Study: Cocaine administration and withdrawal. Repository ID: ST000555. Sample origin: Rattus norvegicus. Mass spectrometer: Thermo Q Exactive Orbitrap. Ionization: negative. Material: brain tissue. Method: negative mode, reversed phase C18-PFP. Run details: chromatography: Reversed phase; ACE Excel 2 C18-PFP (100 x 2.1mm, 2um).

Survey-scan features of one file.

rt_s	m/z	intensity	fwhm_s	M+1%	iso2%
155	500.3	7.3e3	7	-	-
155	752.0	6.1e3	6	-	-
155	284.1	6.1e3	5	-	-
155	989.6	5.7e3	4	-	-
155	729.0	8.0e3	3	-	-
155	372.2	5.7e3	7	-	-
156	215.1	1.6e4	2	-	-
156	302.1	1.3e4	2	23	-
156	259.0	1.3e4	2	-	-
156	265.2	6.0e3	3	-	-
156	592.4	9.7e3	3	-	-
157	790.0	9.0e3	3	-	-
157	840.1	6.5e3	3	-	-
157	453.3	6.4e3	5	-	-
157	485.9	5.9e3	4	-	-
157	858.0	2.1e4	2	36	-
157	436.2	2.1e4	4	-	-
157	829.1	2.0e4	2	42	26
157	851.2	1.5e4	3	41	-
157	453.9	1.5e4	4	34	-
157	512.0	8.9e3	3	-	-
157	873.1	8.2e3	5	-	-
157	874.2	7.7e3	4	-	-
157	534.1	6.4e3	5	-	-
157	853.3	5.9e3	3	-	-
158	750.9	2.9e4	3	-	-
158	271.2	1.5e4	3	21	-
158	214.1	6.6e3	3	-	-
159	194.1	2.5e4	2	-	-
159	813.7	9.5e3	3	-	-
159	826.1	8.1e3	3	53	-
159	763.0	7.4e3	5	-	-
159	665.1	5.7e3	4	-	-
159	628.0	5.7e3	4	-	-
159	275.1	2.2e4	2	-	-
159	288.1	1.5e4	2	-	-
159	503.2	8.8e3	3	-	-
159	807.4	6.1e3	3	-	-
160	123.0	7.9e3	2	-	-
160	501.1	5.7e3	6	-	-
